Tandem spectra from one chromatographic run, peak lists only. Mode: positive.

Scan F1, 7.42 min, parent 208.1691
strong (>30%): 84.960 143.997
medium (5-30%): 102.970 120.981 125.986
weak (<5%): 81.070 93.070 95.085 107.086 149.060 150.066 162.008 180.175

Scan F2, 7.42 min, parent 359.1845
strong (>30%): 359.184
medium (5-30%): 91.054 95.086 107.086 119.086 121.101 145.101 173.096 197.133 209.132 253.122 256.227 313.178 319.151 319.190 341.138 341.176 342.173

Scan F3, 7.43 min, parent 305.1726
strong (>30%): 287.163 305.173
medium (5-30%): 93.070 95.086 107.085 119.086 133.101 143.086 145.101 147.117 159.080 159.117 185.132 227.144 245.154 259.169 269.154 288.166

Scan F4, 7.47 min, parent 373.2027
strong (>30%): 373.199
weak (<5%): 107.085 109.065 119.086 135.080 147.117 157.101 159.080 161.098 161.890 171.117 187.112 283.168 290.977 329.173 333.168 355.151 355.191

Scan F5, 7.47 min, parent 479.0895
strong (>30%): 479.091
medium (5-30%): 81.070 83.049 95.085 107.086 109.101 131.086 133.065 133.101 140.068 145.101 157.101 223.149 357.171 444.213 447.343
weak (<5%): 123.080 153.091

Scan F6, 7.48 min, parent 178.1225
strong (>30%): 119.049 178.123
medium (5-30%): 91.054 120.053
weak (<5%): 92.057 133.101 136.112 161.096

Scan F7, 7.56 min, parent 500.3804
strong (>30%): 117.091 175.133
medium (5-30%): 233.175 447.348
weak (<5%): 79.060 81.070 93.070 95.048 97.065 101.095 105.070 109.101 118.095 119.085 121.064 137.097 140.068 183.116

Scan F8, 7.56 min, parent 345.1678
strong (>30%): 345.168
medium (5-30%): 109.065 109.101 197.133 281.153 299.165 299.198 305.137 305.173 327.156 327.194
weak (<5%): 93.070 105.070 131.085 173.081 197.116 201.127 253.158

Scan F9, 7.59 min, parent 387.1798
strong (>30%): 387.177
medium (5-30%): 107.085 109.101 226.180
weak (<5%): 89.060 93.070 109.065 119.085 121.101 161.097 175.112 185.784 195.100 207.121 213.093 309.149

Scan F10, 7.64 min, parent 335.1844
strong (>30%): 317.174 335.184
medium (5-30%): 81.070 93.070 95.086 105.070 107.086 109.101 119.086 133.102 157.101 173.133 271.169 289.179 299.164 299.200 317.210 319.155

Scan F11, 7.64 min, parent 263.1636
strong (>30%): 263.164
medium (5-30%): 81.070 91.054 95.085 107.085 118.065 119.086 133.101 147.080 159.117 161.096 189.090 203.143 217.159 219.174 245.117 245.154 246.090

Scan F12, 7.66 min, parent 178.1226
strong (>30%): 119.049 178.123
medium (5-30%): 91.054 120.052
weak (<5%): 92.058 107.086 133.101 161.096

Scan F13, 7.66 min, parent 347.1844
strong (>30%): 347.183
medium (5-30%): 80.948 93.070 95.049 95.086 109.101 121.101 133.101 159.081 183.118 255.176 283.169 301.177 311.164 313.142 329.138 329.175 331.154

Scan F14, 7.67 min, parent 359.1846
strong (>30%): 359.183
medium (5-30%): 90.976 107.085 121.065 121.101 147.117 173.133 187.112 197.133 209.095 217.122 299.164 313.180 319.151 341.176
weak (<5%): 95.050 99.044 189.056

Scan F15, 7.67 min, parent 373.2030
strong (>30%): 373.199
medium (5-30%): 93.070 95.085 105.070 107.086 109.101 123.080 127.075 133.101 135.117 145.101 147.080 157.101 211.150 333.167 355.153 355.192 356.191

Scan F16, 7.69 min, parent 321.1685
strong (>30%): 321.168
medium (5-30%): 95.086 107.086 109.065 109.101 121.101 145.101 147.080 147.117 159.117 171.117 215.143 257.153 259.169 285.148 303.159 303.196 305.172

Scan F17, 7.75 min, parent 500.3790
strong (>30%): 117.091 175.133
medium (5-30%): 115.075 233.174 447.347
weak (<5%): 97.065 99.081 101.096 118.094 133.101 140.068 161.097 176.136 201.131 251.185 287.813 324.949 452.740

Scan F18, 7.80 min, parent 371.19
strong (>30%): 81.070 93.070 95.086 107.086 109.065 121.101 124.087 145.101 149.095 151.076 153.091 157.101 187.111 309.166 325.179 331.107 331.151 331.189

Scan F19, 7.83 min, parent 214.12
strong (>30%): 95.086 100.112 214.120
medium (5-30%): 81.070 84.960 97.065 109.101 133.102 143.086 150.014 155.143 169.102 171.995 173.096 176.939 194.949 197.097 197.152

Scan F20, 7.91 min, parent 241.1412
strong (>30%): 241.141
medium (5-30%): 81.070
weak (<5%): 79.054 93.070 95.086 100.112 107.085 109.101 110.108 121.101 123.117 135.116 165.092 181.122 229.019

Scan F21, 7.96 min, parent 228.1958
strong (>30%): 81.070 83.086 95.086 109.101 133.101 175.148
medium (5-30%): 93.070 97.101 107.086 111.080 119.085 128.951 147.117 163.940 176.151 181.951 193.158 228.196

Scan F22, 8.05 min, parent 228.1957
strong (>30%): 81.070 83.086 95.086 109.101 175.148
medium (5-30%): 93.070 96.089 97.065 97.101 111.080 119.086 133.101 147.117 151.148 163.940 176.152 193.159 228.197

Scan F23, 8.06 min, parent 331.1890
strong (>30%): 203.107 331.190
medium (5-30%): 95.086 204.111 215.107 227.143 267.174 285.184 313.178
weak (<5%): 107.086 119.085 133.101 143.086 157.102 171.081 211.150 271.168 295.168

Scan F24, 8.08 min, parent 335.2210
strong (>30%): 95.085 173.132 205.122 219.138 243.138 299.200 305.211 317.210 318.213 335.221
medium (5-30%): 81.070 109.101 119.086 159.117 167.070 171.116 185.133 217.123

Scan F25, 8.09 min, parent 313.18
strong (>30%): 159.080 313.178
medium (5-30%): 81.070 93.070 95.086 102.970 105.070 107.085 109.101 157.102 160.084 180.799 185.096 187.147 197.096 267.175 273.146 296.257

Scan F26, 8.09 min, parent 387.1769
strong (>30%): 387.176
medium (5-30%): 129.070 144.066 251.144 343.188 347.185
weak (<5%): 89.060 93.070 98.909 105.070 109.101 159.117 184.900 347.146 369.207

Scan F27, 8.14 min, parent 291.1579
strong (>30%): 219.174 250.178 291.158
medium (5-30%): 231.139 245.154 251.181 273.149 273.185
weak (<5%): 91.054 93.070 95.085 105.070 111.080 121.066 121.101 133.101 145.102 171.117

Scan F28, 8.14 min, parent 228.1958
strong (>30%): 81.070 83.086 95.086 109.101 175.148
medium (5-30%): 93.070 97.065 97.101 111.081 119.086 123.117 133.101 147.117 151.148 176.152 193.159 211.169 228.196

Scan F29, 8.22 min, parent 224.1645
strong (>30%): 206.154 224.164
medium (5-30%): 93.070 101.950 110.060 121.065 125.071 138.091 152.107 160.987 164.107 165.055 180.175 207.157
weak (<5%): 79.054 155.975 178.122 200.972

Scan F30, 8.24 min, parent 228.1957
strong (>30%): 81.070 83.086 95.086 109.101 175.148
medium (5-30%): 93.070 96.089 97.101 111.081 119.085 133.101 137.096 147.117 151.148 176.152 193.159 211.169 228.196

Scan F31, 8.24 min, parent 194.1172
strong (>30%): 135.044 194.118
medium (5-30%): 136.047
weak (<5%): 107.049

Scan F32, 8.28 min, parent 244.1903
strong (>30%): 149.133 212.164
medium (5-30%): 81.070 83.086 93.070 97.065 107.086 166.159 167.144 213.168
weak (<5%): 95.085 107.967 111.081 121.101 135.117 150.136 159.117 227.106

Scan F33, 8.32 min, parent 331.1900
strong (>30%): 331.189
medium (5-30%): 95.085 105.071 107.085 121.101 133.102 143.085 157.102 159.117 171.116 189.091 211.111 213.127 217.794 239.179 243.174 285.182 313.179

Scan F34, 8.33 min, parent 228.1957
strong (>30%): 81.070 83.086 95.086 109.101 175.148 193.159
medium (5-30%): 93.070 97.101 111.080 119.086 133.101 137.096 147.117 151.148 176.152 211.169 212.065 228.197

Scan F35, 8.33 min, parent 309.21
strong (>30%): 145.054 227.133 309.210
medium (5-30%): 228.135 286.920
weak (<5%): 83.086 125.097 133.101 145.101 157.080 159.117 187.148 189.128 235.294 263.906 275.164 291.158 291.196

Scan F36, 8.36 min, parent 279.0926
strong (>30%): 219.057 279.093
medium (5-30%): 80.948
weak (<5%): 81.070 95.049 105.070 109.101 135.080 145.102 149.023 159.117 163.112 173.096 201.046 220.061 233.154 261.148 261.186

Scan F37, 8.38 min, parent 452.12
strong (>30%): 138.128 452.121
medium (5-30%): 139.131 290.247 291.251 324.210
weak (<5%): 288.233 289.238 416.144

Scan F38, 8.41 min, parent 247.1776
strong (>30%): 124.087 247.178
weak (<5%): 125.091 148.087 165.114 189.113 202.069

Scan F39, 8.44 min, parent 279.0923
strong (>30%): 279.093
medium (5-30%): 219.057
weak (<5%): 80.948 149.023 201.046 220.061

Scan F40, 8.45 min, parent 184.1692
strong (>30%): 84.960 184.170
medium (5-30%): 86.097 102.970 116.972 117.980 143.997 162.007
weak (<5%): 114.957 115.964 116.002 120.981 125.986 129.018 132.967 134.012 143.118 161.970

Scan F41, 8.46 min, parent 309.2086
strong (>30%): 145.054 227.133 309.210
medium (5-30%): 228.136
weak (<5%): 83.086 121.101 146.057 157.079 286.921

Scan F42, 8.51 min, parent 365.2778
strong (>30%): 126.053 240.232 262.214 307.271 365.278
medium (5-30%): 241.236 263.217 308.275
weak (<5%): 127.056 183.174 343.112

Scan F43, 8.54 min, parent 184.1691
strong (>30%): 184.170
medium (5-30%): 84.960 86.097
weak (<5%): 87.100 99.081 102.970 114.956 116.972 117.980 129.018 143.997 162.008

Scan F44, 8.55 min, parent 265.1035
strong (>30%): 225.196
medium (5-30%): 100.112 265.104
weak (<5%): 143.118

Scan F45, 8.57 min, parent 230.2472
strong (>30%): 129.018 230.248
medium (5-30%): 212.237
weak (<5%): 85.101 111.008 139.002 148.087 149.071 157.013 171.116 185.081 189.114 213.240

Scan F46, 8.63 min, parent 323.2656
strong (>30%): 262.214 323.266
medium (5-30%): 87.044 232.927 263.217
weak (<5%): 107.086 119.086 121.101 123.081 250.938 289.181 305.173 308.242

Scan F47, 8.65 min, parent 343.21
strong (>30%): 343.210
medium (5-30%): 240.232
weak (<5%): 95.085 171.011 185.027 241.235

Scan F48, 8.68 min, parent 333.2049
strong (>30%): 333.205
medium (5-30%): 81.071 95.085 105.070 107.085 109.065 109.102 119.086 121.101 145.102 149.097 171.117 189.128 245.153 271.169 287.164 315.196 317.175

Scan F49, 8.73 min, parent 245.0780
strong (>30%): 245.078
weak (<5%): 76.885 81.070 102.091 143.085 145.100 157.101 161.134 163.098 182.021 185.133 199.110 199.148 227.142

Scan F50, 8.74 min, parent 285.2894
strong (>30%): 240.232 245.078 285.290
medium (5-30%): 241.236
weak (<5%): 86.096 95.085 173.132 183.174

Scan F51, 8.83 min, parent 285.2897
strong (>30%): 240.232 245.078
medium (5-30%): 241.236 285.290

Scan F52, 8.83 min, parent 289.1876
strong (>30%): 90.977 289.188
medium (5-30%): 164.105 220.935 229.168 242.248
weak (<5%): 83.086 124.087 159.118 165.108 166.084 166.098 230.170 254.248 256.963 270.980 271.169

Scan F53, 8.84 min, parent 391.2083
strong (>30%): 149.023 391.209
medium (5-30%): 150.027 167.034
weak (<5%): 90.977 351.159 369.170

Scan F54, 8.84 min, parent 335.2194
strong (>30%): 219.101 271.205 272.209 289.215
medium (5-30%): 93.070 95.085 109.065 109.101 121.101 123.117 133.101 147.117 173.096 215.144 243.210 290.220 317.212 335.219

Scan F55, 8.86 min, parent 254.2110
strong (>30%): 95.086 109.101 195.138 208.206 254.211
medium (5-30%): 81.070 83.086 86.060 93.070 97.101 100.076 107.085 121.101 135.117 138.128 152.144 191.180 209.209

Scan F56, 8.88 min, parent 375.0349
strong (>30%): 245.078
medium (5-30%): 246.081
weak (<5%): 81.071 88.928 88.979 93.070 119.053 121.102 133.101 147.118 149.095 155.070 194.924 239.160 278.953 352.857 357.002 357.207

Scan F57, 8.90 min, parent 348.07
strong (>30%): 225.043 251.022 269.033 307.048 325.059
medium (5-30%): 84.960 103.007 207.032 226.046 243.054 257.155 270.037 285.184 287.043 308.052 313.178 326.063 331.189

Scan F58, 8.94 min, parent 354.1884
strong (>30%): 267.120 354.189
medium (5-30%): 178.047 238.105 253.068 268.123
weak (<5%): 95.085 181.083 193.047 195.012 225.073 239.109 265.141 298.125 301.215 309.129

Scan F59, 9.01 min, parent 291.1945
strong (>30%): 273.185 291.195
medium (5-30%): 90.977 107.086 119.086 157.101 163.033 175.112 203.143 209.038 213.128 229.159 231.175 245.153 251.163 255.175 273.152 274.188

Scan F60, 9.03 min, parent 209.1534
strong (>30%): 209.154
medium (5-30%): 84.960 143.997 150.066 168.077 192.102
weak (<5%): 85.963 86.956 86.964 93.070 102.970 120.981 125.986 126.990 145.000 146.029 151.039 194.130

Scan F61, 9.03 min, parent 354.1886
strong (>30%): 267.120 354.189
medium (5-30%): 178.048 238.104 268.124 313.177 314.180
weak (<5%): 80.041 82.945 95.086 177.092 193.122 225.074 230.139 231.143 253.069 298.125 309.128

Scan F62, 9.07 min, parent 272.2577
strong (>30%): 100.076 272.258
medium (5-30%): 104.071 231.137 254.248
weak (<5%): 101.079 124.087 230.140 255.251

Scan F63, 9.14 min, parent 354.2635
strong (>30%): 79.055 82.945 90.977 95.086 109.101 119.086 121.101 133.101 161.097 173.095 269.190 273.184 274.274 283.205 300.232 301.215 308.902 318.243

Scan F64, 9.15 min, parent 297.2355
strong (>30%): 256.263 297.235
medium (5-30%): 77.017 215.158 232.928 250.939 257.267
weak (<5%): 81.070 83.086 84.960 107.086 109.102 116.053 119.086 133.079 135.117 158.928 204.933

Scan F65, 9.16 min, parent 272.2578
strong (>30%): 100.076 272.258
medium (5-30%): 254.248
weak (<5%): 101.079 104.071 255.251

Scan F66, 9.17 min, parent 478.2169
strong (>30%): 112.112
medium (5-30%): 113.115 350.305 351.308 478.216
weak (<5%): 238.216

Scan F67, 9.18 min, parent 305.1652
strong (>30%): 305.163
weak (<5%): 83.086 90.977 95.086 107.967 109.102 121.102 129.018 159.117 202.170 211.148 213.164 259.169 271.169 287.165 287.199 289.179 301.797

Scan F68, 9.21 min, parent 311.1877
strong (>30%): 209.117 237.112
medium (5-30%): 153.054 210.121 238.115 255.123 311.188
weak (<5%): 81.070 107.061 109.101 111.044 121.101 148.087 181.050 189.113 191.107 230.140 293.176

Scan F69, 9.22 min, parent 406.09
strong (>30%): 278.172
medium (5-30%): 246.146 248.161 279.177
weak (<5%): 81.070 85.065 100.067 107.086 109.101 114.103 119.085 135.116 153.825 163.112 167.889 191.107 201.125 376.132

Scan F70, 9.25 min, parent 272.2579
strong (>30%): 100.076 272.258
medium (5-30%): 101.079 254.248
weak (<5%): 87.044 104.071 212.237 231.252 255.251

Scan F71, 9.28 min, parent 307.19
strong (>30%): 307.189
medium (5-30%): 90.977 95.086 107.085 119.086 121.101 133.101 145.101 159.117 173.132 212.165 220.906 231.139 233.155 243.174 271.169 289.179 290.181

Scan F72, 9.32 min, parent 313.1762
strong (>30%): 313.176
weak (<5%): 81.070 100.076 109.101 145.100 156.065 179.825 184.060 214.095 240.124 268.170 270.135 271.164 272.258 273.145 295.167 296.170

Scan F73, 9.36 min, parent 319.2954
strong (>30%): 242.212
medium (5-30%): 95.086 113.060 114.063 175.148 210.185 243.214 255.244
weak (<5%): 80.948 81.070 109.101 121.101 133.101 135.080 199.148 225.185 273.221 301.179

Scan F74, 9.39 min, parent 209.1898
strong (>30%): 84.960 95.086 125.096 135.117 150.066 153.127 209.190
medium (5-30%): 83.086 85.101 107.086 109.101 121.101 143.997 154.131 167.143 168.077 191.180 192.101

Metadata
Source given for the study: environmental samples
Instrument: Q Exactive
Preparation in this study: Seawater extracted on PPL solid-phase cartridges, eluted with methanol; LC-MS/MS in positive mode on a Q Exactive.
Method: positive mode
Extract: PPL solid-phase extraction
Material: seawater dissolved organic matter
Dataset: Marine DOM Hawaii K-Bay Survey
Accession: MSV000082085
